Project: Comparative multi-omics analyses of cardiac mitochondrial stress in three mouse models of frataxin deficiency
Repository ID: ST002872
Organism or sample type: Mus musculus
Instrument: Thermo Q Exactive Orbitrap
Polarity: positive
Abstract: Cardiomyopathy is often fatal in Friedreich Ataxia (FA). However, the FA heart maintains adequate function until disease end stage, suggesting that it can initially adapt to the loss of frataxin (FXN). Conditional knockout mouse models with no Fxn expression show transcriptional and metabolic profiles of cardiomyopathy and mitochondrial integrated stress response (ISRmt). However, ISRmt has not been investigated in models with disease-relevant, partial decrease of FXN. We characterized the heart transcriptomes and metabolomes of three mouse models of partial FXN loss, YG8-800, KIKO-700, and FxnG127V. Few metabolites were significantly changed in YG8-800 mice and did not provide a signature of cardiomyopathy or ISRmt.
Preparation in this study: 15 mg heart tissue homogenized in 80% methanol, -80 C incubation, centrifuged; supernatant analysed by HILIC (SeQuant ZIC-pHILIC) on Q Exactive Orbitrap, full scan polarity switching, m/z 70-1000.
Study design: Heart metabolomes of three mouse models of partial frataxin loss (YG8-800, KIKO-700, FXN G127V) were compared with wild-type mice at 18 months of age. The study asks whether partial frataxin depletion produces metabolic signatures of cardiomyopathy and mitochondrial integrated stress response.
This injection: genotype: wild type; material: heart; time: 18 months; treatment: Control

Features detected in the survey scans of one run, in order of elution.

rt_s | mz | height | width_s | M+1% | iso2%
1098 | 348.070 | 2.4e5 | 35 | 11 | -
1098 | 204.123 | 8.2e4 | 29 | - | -
1098 | 148.004 | 3.3e4 | 23 | - | -
1098 | 173.021 | 3.2e4 | 42 | - | -
1100 | 370.052 | 4.2e4 | 35 | - | -
1105 | 233.915 | 1.9e5 | 10 | - | -
1105 | 235.913 | 1.7e5 | 10 | - | -
1105 | 121.966 | 5.6e4 | 15 | - | -
1105 | 152.948 | 4.2e4 | 14 | - | -
1105 | 237.911 | 3.7e4 | 10 | - | -
1105 | 192.944 | 3.5e4 | 18 | - | -
1106 | 130.966 | 1.4e5 | 10 | - | -
1106 | 132.965 | 6.0e4 | 10 | - | -
1106 | 103.955 | 4.1e4 | 15 | - | -
1106 | 187.000 | 3.8e4 | 26 | - | -
1108 | 131.053 | 3.4e4 | 30 | - | -
1109 | 180.159 | 1.1e5 | 374 | - | -
1109 | 194.085 | 5.4e4 | 32 | - | -
1110 | 388.342 | 3.6e5 | 37 | 25 | 4
1110 | 391.284 | 3.0e5 | 37 | 28 | -
1110 | 107.967 | 1.1e5 | 22 | - | -
1110 | 170.096 | 5.3e4 | 31 | - | -
1110 | 267.172 | 4.4e4 | 18 | - | -
1112 | 462.146 | 7.7e4 | 34 | 39 | -
1112 | 308.091 | 6.2e4 | 29 | - | -
1112 | 214.091 | 4.9e4 | 32 | - | -
1112 | 246.055 | 3.7e4 | 23 | - | -
1112 | 373.321 | 3.1e4 | 47 | - | -
1113 | 136.022 | 1.7e5 | 34 | - | -
1113 | 163.018 | 1.2e5 | 21 | - | -
1113 | 239.139 | 8.2e4 | 29 | - | -
1113 | 304.248 | 7.5e4 | 33 | - | -
1113 | 128.143 | 7.5e4 | 38 | - | -
1113 | 262.907 | 6.2e4 | 25 | - | -
1113 | 180.045 | 4.7e4 | 22 | - | -
1113 | 240.925 | 3.2e4 | 22 | - | -
1115 | 171.149 | 5.5e5 | 29 | - | -
1115 | 142.948 | 3.7e5 | 27 | - | -
1115 | 227.060 | 3.3e5 | 22 | 8 | -
1115 | 203.061 | 2.0e5 | 26 | - | -
1115 | 234.077 | 1.9e5 | 29 | - | -
1115 | 164.930 | 1.7e5 | 29 | - | -
1115 | 171.113 | 1.7e5 | 35 | 10 | -
1115 | 204.045 | 1.7e5 | 23 | - | -
1115 | 428.036 | 1.2e5 | 27 | - | -
1115 | 198.001 | 1.2e5 | 23 | - | -
1115 | 222.001 | 8.5e4 | 23 | - | -
1115 | 144.024 | 7.1e4 | 19 | - | -
1115 | 275.978 | 6.4e4 | 22 | - | -
1115 | 374.903 | 6.2e4 | 15 | - | -
1115 | 216.011 | 5.8e4 | 23 | - | -
1115 | 240.011 | 5.5e4 | 29 | - | -
1115 | 227.925 | 5.5e4 | 21 | - | -
1115 | 187.029 | 5.4e4 | 14 | - | -
1115 | 215.016 | 4.9e4 | 16 | - | -
1115 | 432.887 | 4.9e4 | 18 | - | -
1115 | 120.023 | 4.8e4 | 21 | - | -
1115 | 454.869 | 4.8e4 | 15 | - | -
1115 | 298.944 | 4.8e4 | 20 | - | -
1115 | 351.937 | 4.7e4 | 18 | - | -
1115 | 341.003 | 4.5e4 | 14 | - | -
1115 | 375.937 | 4.3e4 | 14 | - | -
1115 | 508.003 | 4.2e4 | 21 | - | -
1115 | 322.992 | 4.2e4 | 15 | - | -
1115 | 293.988 | 3.9e4 | 18 | - | -
1115 | 233.967 | 3.7e4 | 16 | - | -
1115 | 296.926 | 3.6e4 | 14 | - | -
1115 | 185.050 | 3.3e4 | 23 | - | -
1115 | 311.945 | 3.2e4 | 19 | - | -
1115 | 346.982 | 3.2e4 | 19 | - | -
1115 | 450.018 | 3.2e4 | 25 | - | -
1115 | 273.960 | 3.2e4 | 18 | - | -
1115 | 264.011 | 3.1e4 | 29 | - | -
1115 | 220.967 | 3.1e4 | 18 | - | -
1115 | 274.944 | 2.9e4 | 15 | - | -
1115 | 250.994 | 2.9e4 | 22 | - | -
1116 | 203.006 | 3.1e4 | 33 | - | -
1120 | 85.076 | 4.1e5 | 8 | - | -
1120 | 173.985 | 3.7e5 | 7 | - | -
1120 | 142.035 | 2.8e5 | 28 | - | -
1120 | 124.024 | 2.4e5 | 8 | - | -
1120 | 214.987 | 2.0e5 | 8 | - | -
1120 | 154.061 | 1.2e5 | 8 | - | -
1120 | 151.024 | 1.2e5 | 8 | - | -
1120 | 168.050 | 1.1e5 | 8 | - | -
1120 | 177.087 | 9.8e4 | 8 | - | -
1120 | 167.048 | 9.1e4 | 41 | - | -
1120 | 166.051 | 6.3e4 | 9 | - | -
1120 | 190.987 | 5.7e4 | 6 | - | -
1120 | 187.004 | 4.0e4 | 5 | - | -
1120 | 216.019 | 3.4e4 | 10 | - | -
1120 | 146.961 | 3.1e4 | 10 | - | -
1120 | 202.108 | 2.9e4 | 9 | - | -
1121 | 113.964 | 1.7e5 | 5 | - | -
1121 | 153.979 | 1.1e5 | 5 | - | -
1121 | 195.005 | 1.0e5 | 6 | - | -
1121 | 154.990 | 9.4e4 | 13 | - | -
1121 | 199.975 | 6.0e4 | 5 | - | -
1121 | 215.011 | 4.6e4 | 9 | - | -
1121 | 172.977 | 3.8e4 | 5 | - | -
1121 | 234.956 | 3.8e4 | 9 | - | -
1128 | 284.099 | 1.5e5 | 27 | - | -
1128 | 158.012 | 1.4e5 | 15 | - | -
1128 | 139.988 | 1.1e5 | 15 | - | -
1128 | 172.988 | 9.8e4 | 15 | - | -
1128 | 98.975 | 8.3e4 | 23 | - | -
1128 | 199.999 | 5.5e4 | 10 | - | -
1128 | 123.040 | 3.7e4 | 10 | - | -
1129 | 140.002 | 5.6e5 | 9 | - | -
1129 | 154.977 | 4.3e5 | 9 | - | -
1129 | 181.028 | 3.6e5 | 15 | - | -
1129 | 196.004 | 3.5e5 | 10 | - | -
1129 | 175.985 | 3.0e5 | 15 | - | -
1129 | 142.035 | 3.0e5 | 27 | 11 | -
1129 | 175.001 | 3.0e5 | 10 | - | -
1129 | 159.970 | 2.9e5 | 9 | - | -
1129 | 115.964 | 1.8e5 | 9 | - | -
1129 | 184.045 | 1.4e5 | 28 | - | -
1129 | 175.071 | 1.4e5 | 25 | - | -
1129 | 176.997 | 1.2e5 | 9 | - | -
1129 | 200.023 | 1.2e5 | 10 | - | -
1129 | 177.981 | 1.0e5 | 10 | - | -
1129 | 181.083 | 1.0e5 | 27 | - | -
1129 | 202.994 | 8.2e4 | 14 | - | -
1129 | 156.027 | 8.2e4 | 25 | - | -
1129 | 201.976 | 6.8e4 | 10 | - | -
1129 | 154.047 | 5.8e4 | 27 | - | -
1129 | 117.959 | 5.7e4 | 14 | - | -
1129 | 133.975 | 5.6e4 | 19 | - | -
1129 | 217.011 | 5.4e4 | 10 | - | -
1129 | 146.045 | 4.6e4 | 22 | - | -
1129 | 158.986 | 4.4e4 | 12 | - | -
1129 | 218.103 | 3.9e4 | 9 | - | -
1129 | 158.996 | 3.8e4 | 13 | - | -
1129 | 129.085 | 3.4e4 | 9 | - | -
1129 | 157.122 | 3.3e4 | 9 | - | -
1129 | 153.085 | 3.3e4 | 13 | - | -
1130 | 125.084 | 2.5e5 | 12 | - | -
1130 | 166.061 | 7.7e4 | 10 | - | -
1130 | 173.056 | 6.3e4 | 24 | - | -
1130 | 141.983 | 4.9e4 | 13 | - | -
1130 | 252.109 | 3.4e4 | 13 | - | -
1132 | 99.079 | 4.9e5 | 5 | - | -
1132 | 100.063 | 3.8e5 | 5 | - | -
1132 | 82.052 | 2.5e5 | 9 | - | -
1132 | 204.088 | 3.9e4 | 9 | - | -
1132 | 72.068 | 3.7e4 | 15 | - | -
1132 | 101.107 | 3.1e4 | 19 | - | -
1132 | 162.066 | 3.1e4 | 5 | - | -
1133 | 145.097 | 2.8e5 | 25 | - | -
1134 | 120.065 | 9.9e4 | 25 | - | -
1134 | 162.076 | 6.3e4 | 27 | - | -
1134 | 130.069 | 4.6e4 | 19 | - | -
1138 | 118.050 | 3.9e5 | 27 | - | -
1138 | 87.092 | 3.5e5 | 22 | - | -
1138 | 82.052 | 3.0e5 | 8 | - | -
1138 | 85.040 | 2.6e5 | 25 | - | -
1138 | 128.118 | 2.1e5 | 30 | - | -
1138 | 81.045 | 1.4e5 | 25 | - | -
1138 | 104.034 | 1.1e5 | 24 | - | -
1138 | 126.016 | 1.1e5 | 22 | - | -
1138 | 173.006 | 9.1e4 | 23 | - | -
1138 | 84.081 | 4.7e4 | 27 | - | -
1139 | 91.050 | 2.9e5 | 27 | - | -
1139 | 90.055 | 2.1e5 | 27 | - | -
1139 | 76.039 | 1.9e5 | 27 | - | -
1139 | 156.990 | 1.8e5 | 25 | - | -
1139 | 247.094 | 1.5e5 | 27 | - | -
1139 | 131.045 | 1.4e5 | 28 | - | -
1139 | 140.032 | 9.9e4 | 24 | - | -
1139 | 188.066 | 9.5e4 | 24 | - | -
1139 | 163.071 | 9.2e4 | 24 | - | -
1139 | 197.053 | 8.9e4 | 14 | - | -
1139 | 134.045 | 8.3e4 | 25 | - | -
1139 | 107.967 | 6.0e4 | 29 | - | -
1139 | 121.061 | 5.0e4 | 24 | - | -
1139 | 157.022 | 5.0e4 | 6 | - | -
1139 | 170.042 | 4.9e4 | 14 | - | -
1139 | 143.042 | 4.5e4 | 28 | - | -
1139 | 92.070 | 4.1e4 | 24 | - | -
1139 | 106.050 | 3.7e4 | 28 | - | -
1139 | 463.146 | 3.2e4 | 10 | - | -
1142 | 126.102 | 2.0e5 | 27 | - | -
1142 | 88.050 | 1.2e5 | 29 | - | -
1142 | 136.050 | 7.7e4 | 8 | - | -
1142 | 96.056 | 6.4e4 | 15 | - | -
1142 | 155.045 | 5.7e4 | 24 | - | -
1142 | 250.093 | 5.2e4 | 15 | - | -
1142 | 157.108 | 5.1e4 | 14 | - | -
1142 | 223.083 | 4.9e4 | 23 | - | -
1142 | 196.119 | 4.8e4 | 13 | - | -
1142 | 167.056 | 4.7e4 | 14 | - | -
1142 | 185.165 | 4.1e4 | 25 | - | -
1143 | 116.082 | 5.6e5 | 15 | - | -
1143 | 125.071 | 5.5e5 | 15 | - | -
1143 | 153.077 | 5.4e5 | 15 | 6 | -
1143 | 143.081 | 4.8e5 | 15 | - | -
1143 | 115.050 | 4.5e5 | 25 | - | -
1143 | 168.077 | 4.5e5 | 14 | - | -
1143 | 100.050 | 4.3e5 | 15 | - | -
1143 | 127.050 | 4.2e5 | 15 | - | -
1143 | 84.056 | 4.1e5 | 15 | - | -
1143 | 111.055 | 4.1e5 | 15 | - | -
1143 | 114.055 | 4.1e5 | 25 | - | -
1143 | 147.076 | 4.1e5 | 25 | - | -
1143 | 145.061 | 3.9e5 | 25 | - | -
1143 | 119.081 | 3.7e5 | 25 | - | -
1143 | 167.093 | 3.7e5 | 15 | - | -
1143 | 127.086 | 3.6e5 | 15 | - | -
1143 | 159.076 | 3.6e5 | 25 | - | -
1143 | 154.097 | 3.5e5 | 14 | - | -
1143 | 103.086 | 3.5e5 | 27 | - | -
1143 | 172.072 | 3.5e5 | 15 | - | -
1143 | 179.093 | 3.4e5 | 14 | - | -
1143 | 158.092 | 3.4e5 | 15 | - | -
1143 | 118.061 | 3.4e5 | 15 | - | -
1143 | 136.087 | 3.3e5 | 13 | - | -
1143 | 195.088 | 3.2e5 | 14 | - | -
1143 | 97.076 | 3.2e5 | 15 | - | -
1143 | 165.077 | 3.2e5 | 14 | - | -
1143 | 89.071 | 3.1e5 | 15 | - | -
1143 | 100.039 | 3.1e5 | 27 | - | -
1143 | 183.088 | 3.0e5 | 14 | - | -
1143 | 130.097 | 3.0e5 | 25 | - | -
1143 | 171.088 | 3.0e5 | 15 | - | -
1143 | 112.050 | 2.9e5 | 15 | - | -
1143 | 160.072 | 2.8e5 | 15 | - | -
1143 | 182.092 | 2.7e5 | 14 | - | -
1143 | 115.087 | 2.7e5 | 15 | - | -
1143 | 151.098 | 2.7e5 | 14 | - | -
1143 | 155.081 | 2.7e5 | 15 | - | -
1143 | 154.061 | 2.6e5 | 9 | - | -
1143 | 124.051 | 2.5e5 | 15 | - | -
1143 | 169.072 | 2.5e5 | 15 | - | -
1143 | 132.065 | 2.5e5 | 27 | - | -
1143 | 142.097 | 2.4e5 | 15 | - | -
1143 | 157.061 | 2.4e5 | 25 | - | -
1143 | 174.087 | 2.4e5 | 15 | - | -
1143 | 148.060 | 2.3e5 | 25 | - | -
1143 | 149.082 | 2.3e5 | 14 | - | -
1143 | 171.076 | 2.3e5 | 15 | - | -
1143 | 186.087 | 2.3e5 | 15 | - | -
1143 | 150.066 | 2.3e5 | 14 | - | -
1143 | 139.098 | 2.2e5 | 15 | - | -
1143 | 166.097 | 2.2e5 | 14 | - | -
1143 | 198.087 | 2.2e5 | 14 | - | -
1143 | 185.103 | 2.1e5 | 14 | - | -
1143 | 209.103 | 2.1e5 | 14 | - | -
1143 | 146.092 | 2.0e5 | 15 | - | -
1143 | 164.082 | 2.0e5 | 13 | - | -
1143 | 125.082 | 2.0e5 | 14 | - | -
1143 | 95.060 | 2.0e5 | 15 | - | -
1143 | 169.108 | 2.0e5 | 14 | - | -
1143 | 197.103 | 2.0e5 | 14 | - | -
1143 | 139.061 | 1.9e5 | 15 | - | -
1143 | 146.056 | 1.7e5 | 15 | - | -
1143 | 199.082 | 1.7e5 | 14 | - | -
1143 | 139.050 | 1.7e5 | 15 | - | -
1143 | 184.072 | 1.6e5 | 15 | - | -
1143 | 180.077 | 1.6e5 | 14 | - | -
1143 | 181.072 | 1.6e5 | 15 | - | -
1143 | 158.056 | 1.6e5 | 25 | - | -
1143 | 194.104 | 1.6e5 | 14 | - | -
1143 | 177.077 | 1.6e5 | 14 | - | -
1143 | 137.071 | 1.5e5 | 14 | - | -
1143 | 191.093 | 1.5e5 | 14 | - | -
1143 | 163.098 | 1.5e5 | 13 | - | -
1143 | 184.108 | 1.4e5 | 14 | - | -
1143 | 193.108 | 1.4e5 | 13 | - | -
1143 | 201.098 | 1.4e5 | 15 | - | -
1143 | 153.066 | 1.4e5 | 14 | - | -
1143 | 149.056 | 1.4e5 | 25 | - | -
1143 | 157.097 | 1.4e5 | 14 | - | -
1143 | 181.108 | 1.3e5 | 14 | - | -
1143 | 180.088 | 1.3e5 | 14 | - | -
1143 | 187.082 | 1.3e5 | 15 | - | -
1143 | 200.103 | 1.2e5 | 14 | - | -
1143 | 159.088 | 1.2e5 | 15 | - | -
1143 | 116.045 | 1.2e5 | 25 | - | -
1143 | 225.098 | 1.2e5 | 13 | - | -
1143 | 194.092 | 1.2e5 | 13 | - | -
1143 | 188.103 | 1.2e5 | 15 | - | -
1143 | 173.092 | 1.1e5 | 15 | - | -
1143 | 151.061 | 1.1e5 | 15 | - | -
1143 | 172.108 | 1.1e5 | 14 | - | -
1143 | 161.092 | 1.1e5 | 25 | - | -
1143 | 119.045 | 1.1e5 | 28 | - | -
1143 | 198.098 | 1.1e5 | 14 | - | -
1143 | 207.088 | 1.1e5 | 11 | - | -
1143 | 210.098 | 1.1e5 | 14 | - | -
1143 | 212.102 | 1.1e5 | 13 | - | -
1143 | 161.056 | 1.1e5 | 25 | - | -
1143 | 173.103 | 1.0e5 | 14 | - | -
1143 | 148.087 | 1.0e5 | 13 | - | -
1143 | 88.039 | 1.0e5 | 29 | - | -
1143 | 185.092 | 1.0e5 | 15 | - | -
1143 | 224.114 | 1.0e5 | 13 | - | -
1143 | 143.045 | 9.9e4 | 25 | - | -
1143 | 148.072 | 9.9e4 | 25 | - | -
1143 | 161.082 | 9.7e4 | 14 | - | -
1143 | 134.071 | 9.7e4 | 14 | - | -
1143 | 192.088 | 9.6e4 | 13 | - | -
1143 | 211.083 | 9.3e4 | 14 | - | -
1143 | 212.114 | 9.3e4 | 11 | - | -
1143 | 211.119 | 9.2e4 | 11 | - | -
1143 | 248.078 | 9.2e4 | 16 | - | -
1143 | 135.067 | 9.1e4 | 15 | - | -
1143 | 166.061 | 9.1e4 | 13 | - | -
1143 | 178.097 | 9.0e4 | 11 | - | -
1143 | 175.098 | 9.0e4 | 13 | - | -
1143 | 187.071 | 9.0e4 | 14 | - | -
1143 | 208.119 | 9.0e4 | 11 | - | -
1143 | 202.082 | 8.9e4 | 24 | - | -
1143 | 111.092 | 8.8e4 | 25 | - | -
1143 | 222.098 | 8.8e4 | 13 | - | -
1143 | 190.082 | 8.7e4 | 24 | - | -
1143 | 100.087 | 8.6e4 | 29 | - | -
1143 | 190.108 | 8.5e4 | 13 | - | -
1143 | 227.114 | 8.4e4 | 13 | - | -
1143 | 143.056 | 8.3e4 | 14 | - | -
1143 | 182.104 | 8.1e4 | 15 | - | -
1143 | 221.103 | 8.0e4 | 14 | - | -
1143 | 178.109 | 8.0e4 | 25 | - | -
1143 | 150.102 | 8.0e4 | 14 | - | -
1143 | 145.072 | 7.9e4 | 14 | - | -
1143 | 205.108 | 7.9e4 | 11 | - | -
1143 | 165.113 | 7.9e4 | 14 | - | -
1143 | 223.119 | 7.5e4 | 14 | - | -
1143 | 216.098 | 7.5e4 | 13 | - | -
1143 | 210.087 | 7.4e4 | 13 | - | -
1143 | 189.087 | 7.4e4 | 24 | - | -
1143 | 214.082 | 7.4e4 | 10 | - | -
1143 | 182.067 | 7.2e4 | 25 | - | -
1143 | 155.056 | 7.2e4 | 15 | - | -
1143 | 111.066 | 7.2e4 | 25 | - | -
1143 | 178.072 | 7.1e4 | 14 | - | -
1143 | 176.067 | 7.0e4 | 14 | - | -
1143 | 240.109 | 6.6e4 | 14 | - | -
1143 | 196.108 | 6.6e4 | 14 | - | -
1143 | 183.077 | 6.5e4 | 15 | - | -
1143 | 134.056 | 6.5e4 | 25 | - | -
1143 | 234.098 | 6.5e4 | 14 | - | -
1143 | 189.098 | 6.4e4 | 13 | - | -
1143 | 169.097 | 6.2e4 | 15 | - | -
1143 | 120.056 | 6.2e4 | 14 | - | -
1143 | 135.076 | 6.2e4 | 27 | - | -
1143 | 162.066 | 6.2e4 | 10 | - | -
1143 | 169.061 | 6.2e4 | 14 | - | -
1143 | 200.067 | 6.2e4 | 24 | - | -
1143 | 173.067 | 6.2e4 | 14 | - | -
1143 | 165.066 | 6.2e4 | 15 | - | -
1143 | 226.093 | 6.1e4 | 14 | - | -
1143 | 185.067 | 6.1e4 | 14 | - | -
1143 | 115.061 | 6.1e4 | 16 | - | -
1143 | 228.109 | 6.1e4 | 19 | - | -
1143 | 204.088 | 5.9e4 | 13 | - | -
1143 | 201.087 | 5.8e4 | 13 | - | -
1143 | 228.098 | 5.7e4 | 14 | - | -
1143 | 150.077 | 5.6e4 | 10 | - | -
1143 | 89.034 | 5.6e4 | 28 | - | -
1143 | 233.064 | 5.6e4 | 10 | - | -
1143 | 127.098 | 5.3e4 | 16 | - | -
1143 | 241.093 | 5.3e4 | 22 | - | -
1143 | 136.056 | 5.2e4 | 28 | - | -
1143 | 281.099 | 5.1e4 | 27 | - | -
1143 | 177.113 | 5.0e4 | 10 | - | -
1143 | 237.098 | 4.9e4 | 25 | - | -
1143 | 190.072 | 4.9e4 | 24 | - | -
1143 | 215.077 | 4.7e4 | 19 | - | -
1143 | 204.098 | 4.7e4 | 23 | - | -
1143 | 191.066 | 4.7e4 | 9 | - | -
1143 | 166.072 | 4.6e4 | 24 | - | -
1143 | 232.119 | 4.6e4 | 11 | - | -
1143 | 188.092 | 4.6e4 | 13 | - | -
1143 | 151.050 | 4.6e4 | 16 | - | -
1143 | 160.108 | 4.6e4 | 14 | - | -
1143 | 254.124 | 4.5e4 | 11 | - | -
1143 | 238.093 | 4.4e4 | 15 | - | -
1143 | 71.060 | 4.4e4 | 24 | - | -
1143 | 121.076 | 4.3e4 | 11 | - | -
1143 | 183.124 | 4.3e4 | 13 | - | -
1143 | 243.109 | 4.2e4 | 14 | - | -
1143 | 195.049 | 4.2e4 | 19 | - | -
1143 | 231.109 | 4.1e4 | 9 | - | -
1143 | 176.103 | 4.0e4 | 14 | - | -
1143 | 135.055 | 4.0e4 | 10 | - | -
1143 | 163.062 | 3.9e4 | 9 | - | -
1143 | 86.071 | 3.8e4 | 26 | - | -
1143 | 202.123 | 3.8e4 | 15 | - | -
1143 | 133.097 | 3.7e4 | 22 | - | -
1143 | 282.083 | 3.6e4 | 27 | - | -
1143 | 227.077 | 3.6e4 | 10 | - | -
1143 | 121.039 | 3.6e4 | 15 | - | -
1143 | 82.029 | 3.2e4 | 24 | - | -
1146 | 196.072 | 5.8e4 | 11 | - | -
1146 | 207.124 | 4.8e4 | 9 | - | -
1148 | 143.107 | 1.2e5 | 15 | - | -
1148 | 208.083 | 5.1e4 | 14 | - | -
1148 | 224.078 | 4.5e4 | 15 | - | -
1148 | 217.093 | 4.4e4 | 24 | - | -
